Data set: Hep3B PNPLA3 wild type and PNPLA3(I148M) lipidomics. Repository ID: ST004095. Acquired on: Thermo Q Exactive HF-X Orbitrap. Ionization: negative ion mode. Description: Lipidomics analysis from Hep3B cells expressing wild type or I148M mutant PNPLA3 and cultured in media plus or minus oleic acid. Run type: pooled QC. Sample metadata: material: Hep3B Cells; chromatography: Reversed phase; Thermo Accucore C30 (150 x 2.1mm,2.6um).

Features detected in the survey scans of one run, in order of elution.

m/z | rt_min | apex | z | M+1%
202.928 | 13.31 | 4.0e4 | - | -
803.627 | 13.33 | 5.5e4 | - | -
629.444 | 13.33 | 4.3e4 | - | -
657.476 | 13.33 | 4.2e4 | - | -
822.528 | 13.34 | 7.2e4 | - | -
910.520 | 13.34 | 4.7e4 | - | -
1076.524 | 13.34 | 4.2e4 | - | -
842.533 | 13.36 | 1.2e5 | - | -
877.582 | 13.36 | 9.7e4 | - | -
791.619 | 13.36 | 7.7e4 | - | -
873.670 | 13.36 | 6.1e4 | 1 | 64
1150.747 | 13.37 | 3.6e5 | 1 | 82
1096.523 | 13.37 | 5.6e4 | - | -
666.510 | 13.39 | 8.5e4 | - | -
1353.825 | 13.40 | 2.4e5 | 1 | 70
863.602 | 13.40 | 7.6e4 | - | -
848.544 | 13.40 | 6.1e4 | - | -
214.419 | 13.40 | 6.0e4 | - | -
1002.521 | 13.42 | 5.1e4 | - | -
629.481 | 13.42 | 4.4e4 | - | -
905.533 | 13.42 | 4.0e4 | - | -
1030.704 | 13.45 | 1.9e5 | 1 | 63
1078.725 | 13.45 | 4.0e4 | 1 | 76
1454.874 | 13.45 | 3.9e4 | 1 | 94
904.620 | 13.46 | 1.5e5 | 1 | 52
786.611 | 13.46 | 4.4e4 | - | -
704.524 | 13.48 | 1.9e5 | 1 | 47
411.384 | 13.48 | 5.8e4 | - | -
723.488 | 13.48 | 5.7e4 | - | -
674.514 | 13.49 | 8.5e4 | 1 | 49
860.562 | 13.49 | 8.3e4 | 1 | 51
655.496 | 13.49 | 8.2e4 | - | -
611.490 | 13.49 | 5.0e4 | - | -
1192.716 | 13.49 | 4.0e4 | - | -
1066.672 | 13.52 | 1.4e5 | 1 | 63
1251.794 | 13.52 | 9.6e4 | 1 | 71
907.627 | 13.52 | 7.3e4 | - | -
915.598 | 13.54 | 3.5e5 | 1 | 50
824.542 | 13.54 | 1.8e5 | 1 | 59
762.566 | 13.55 | 3.5e5 | 1 | 51
841.647 | 13.55 | 2.0e5 | 1 | 63
568.531 | 13.55 | 2.0e5 | 1 | 34
862.558 | 13.55 | 1.1e5 | - | -
610.542 | 13.55 | 6.7e4 | 1 | 45
687.521 | 13.55 | 6.4e4 | 1 | 52
636.519 | 13.55 | 4.7e4 | - | -
980.584 | 13.55 | 4.3e4 | - | -
1040.506 | 13.55 | 4.3e4 | - | -
874.610 | 13.57 | 1.2e5 | 1 | 54
941.611 | 13.57 | 7.4e4 | 1 | 41
928.532 | 13.57 | 4.9e4 | - | -
892.531 | 13.57 | 4.8e4 | - | -
798.527 | 13.58 | 3.1e5 | 1 | 51
860.546 | 13.58 | 1.8e5 | 1 | 64
1464.893 | 13.58 | 1.3e5 | 1 | 82
972.519 | 13.58 | 9.6e4 | - | -
768.946 | 13.58 | 7.8e4 | 1 | 42
1542.147 | 13.58 | 6.6e4 | 1 | 89
762.384 | 13.58 | 5.7e4 | - | -
774.800 | 13.58 | 5.5e4 | - | -
860.497 | 13.58 | 5.0e4 | 1 | 75
967.504 | 13.58 | 4.5e4 | - | -
904.531 | 13.60 | 2.9e5 | 1 | 47
852.516 | 13.60 | 7.4e4 | - | -
769.477 | 13.60 | 6.9e4 | - | -
857.563 | 13.60 | 4.6e4 | - | -
1528.129 | 13.60 | 4.3e4 | - | -
784.585 | 13.60 | 4.3e4 | - | -
768.146 | 13.60 | 4.2e4 | 1 | 74
912.596 | 13.61 | 1.6e5 | - | -
882.543 | 13.61 | 1.0e5 | 1 | 34
1538.115 | 13.61 | 7.0e4 | 1 | 74
853.527 | 13.61 | 6.5e4 | - | -
397.369 | 13.61 | 5.8e4 | - | -
731.504 | 13.61 | 4.4e4 | - | -
843.649 | 13.61 | 4.3e4 | - | -
1244.752 | 13.61 | 4.3e4 | 1 | 105
215.092 | 13.61 | 4.0e4 | - | -
898.515 | 13.63 | 1.6e5 | 1 | 82
866.516 | 13.63 | 7.8e4 | 1 | 53
966.501 | 13.63 | 7.1e4 | - | -
1004.690 | 13.63 | 5.7e4 | - | -
1034.487 | 13.63 | 4.9e4 | - | -
831.643 | 13.63 | 4.5e4 | - | -
826.517 | 13.63 | 4.0e4 | - | -
924.595 | 13.64 | 2.0e5 | 1 | 62
807.577 | 13.66 | 2.6e5 | 1 | 25
954.567 | 13.66 | 9.3e4 | - | -
950.609 | 13.66 | 7.2e4 | - | -
948.550 | 13.66 | 6.9e4 | - | -
835.580 | 13.66 | 4.3e4 | - | -
913.599 | 13.67 | 6.7e4 | - | -
894.624 | 13.67 | 5.0e4 | - | -
637.505 | 13.69 | 5.5e4 | - | -
1016.536 | 13.69 | 3.9e4 | - | -
681.512 | 13.70 | 8.4e4 | 1 | 55
955.569 | 13.70 | 5.8e4 | - | -
1022.554 | 13.70 | 4.1e4 | - | -
212.979 | 13.72 | 3.1e5 | - | -
903.600 | 13.72 | 1.2e5 | 1 | 66
1367.841 | 13.72 | 9.3e4 | 1 | 79
749.500 | 13.72 | 6.9e4 | - | -
992.582 | 13.72 | 5.4e4 | - | -
1261.815 | 13.73 | 3.6e5 | 1 | 68
888.580 | 13.73 | 8.4e4 | - | -
1133.704 | 13.73 | 4.6e4 | - | -
880.503 | 13.73 | 4.2e4 | - | -
1180.757 | 13.75 | 7.5e4 | 1 | 63
818.536 | 13.76 | 1.3e5 | 1 | 68
1399.869 | 13.76 | 4.9e4 | 1 | 66
594.547 | 13.78 | 1.3e5 | 1 | 36
886.521 | 13.78 | 4.9e4 | 1 | 86
891.682 | 13.78 | 4.9e4 | 1 | 76
1014.710 | 13.79 | 2.5e5 | 1 | 68
838.598 | 13.79 | 2.0e5 | 1 | 50
1480.889 | 13.79 | 7.2e4 | 1 | 88
662.534 | 13.79 | 6.6e4 | - | -
848.543 | 13.81 | 1.4e5 | 1 | 59
1176.762 | 13.81 | 1.2e5 | - | -
962.678 | 13.81 | 7.8e4 | 1 | 73
1315.295 | 13.81 | 6.1e4 | 1 | 118
840.575 | 13.82 | 3.0e5 | 1 | 49
1438.878 | 13.82 | 1.9e5 | 1 | 79
1247.309 | 13.82 | 8.4e4 | 1 | 119
704.546 | 13.82 | 6.9e4 | 1 | 46
1218.734 | 13.82 | 6.8e4 | 1 | 58
916.531 | 13.82 | 5.5e4 | - | -
223.028 | 13.82 | 5.1e4 | - | -
564.536 | 13.84 | 3.0e5 | 1 | 43
627.532 | 13.84 | 2.9e5 | 1 | 51
600.513 | 13.84 | 2.8e5 | 1 | 41
866.590 | 13.84 | 2.1e5 | 1 | 56
288.936 | 13.84 | 4.9e4 | - | -
703.548 | 13.84 | 4.2e4 | - | -
636.558 | 13.85 | 8.1e4 | 1 | 46
724.520 | 13.85 | 4.8e4 | 1 | 74
868.607 | 13.87 | 1.5e5 | 1 | 52
264.934 | 13.87 | 8.8e4 | - | -
888.678 | 13.87 | 4.8e4 | 1 | 61
1277.809 | 13.88 | 1.2e5 | 1 | 73
316.948 | 13.88 | 9.1e4 | - | -
214.413 | 13.88 | 4.0e4 | - | -
249.964 | 13.90 | 2.3e5 | - | -
865.618 | 13.90 | 7.3e4 | - | -
775.514 | 13.91 | 4.3e4 | - | -
1050.677 | 13.93 | 2.0e5 | 1 | 67
764.581 | 13.94 | 3.2e5 | - | -
384.935 | 13.94 | 1.8e5 | - | -
232.986 | 13.94 | 1.1e5 | - | -
212.910 | 13.94 | 8.2e4 | - | -
1303.787 | 13.94 | 4.4e4 | 1 | 81
864.613 | 13.96 | 1.5e5 | - | -
222.878 | 13.96 | 8.4e4 | - | -
692.545 | 13.96 | 4.8e4 | 1 | 45
624.558 | 13.96 | 4.2e4 | - | -
300.096 | 13.98 | 1.3e5 | - | -
228.905 | 13.98 | 1.0e5 | - | -
868.653 | 13.98 | 1.0e5 | 1 | 57
657.475 | 13.98 | 4.8e4 | - | -
1341.824 | 13.98 | 4.1e4 | 1 | 71
271.016 | 13.99 | 1.8e5 | - | -
765.585 | 13.99 | 1.6e5 | 1 | 36
430.069 | 13.99 | 4.3e4 | - | -
929.613 | 13.99 | 4.3e4 | - | -
275.076 | 13.99 | 4.0e4 | - | -
862.609 | 14.01 | 2.2e5 | 1 | 49
988.694 | 14.01 | 1.7e5 | 1 | 68
904.619 | 14.01 | 8.7e4 | 1 | 45
329.033 | 14.02 | 2.0e5 | - | -
870.622 | 14.02 | 1.0e5 | - | -
825.634 | 14.02 | 4.8e4 | - | -
629.444 | 14.02 | 4.5e4 | 1 | 43
359.071 | 14.02 | 4.2e4 | - | -
294.953 | 14.02 | 4.1e4 | - | -
753.577 | 14.04 | 1.6e5 | 1 | 47
685.589 | 14.04 | 1.4e5 | 1 | 49
917.614 | 14.04 | 1.0e5 | 1 | 67
1159.719 | 14.04 | 7.7e4 | 1 | 55
924.529 | 14.04 | 7.6e4 | - | -
858.579 | 14.04 | 4.3e4 | - | -
730.565 | 14.05 | 1.9e5 | 1 | 50
930.547 | 14.05 | 1.3e5 | 1 | 58
792.607 | 14.05 | 8.4e4 | - | -
998.533 | 14.05 | 6.9e4 | 1 | 50
750.533 | 14.05 | 6.1e4 | - | -
219.878 | 14.05 | 5.5e4 | - | -
232.931 | 14.05 | 5.4e4 | - | -
1126.747 | 14.05 | 4.3e4 | 1 | 74
1066.521 | 14.05 | 4.1e4 | - | -
204.940 | 14.05 | 4.0e4 | - | -
212.964 | 14.05 | 3.9e4 | - | -
662.573 | 14.07 | 2.5e5 | 1 | 44
763.604 | 14.07 | 1.2e5 | - | -
736.585 | 14.07 | 6.7e4 | - | -
752.560 | 14.07 | 6.5e4 | - | -
719.586 | 14.07 | 6.3e4 | - | -
236.930 | 14.07 | 6.2e4 | - | -
992.516 | 14.07 | 5.2e4 | - | -
299.919 | 14.08 | 1.5e5 | - | -
244.985 | 14.08 | 1.4e5 | - | -
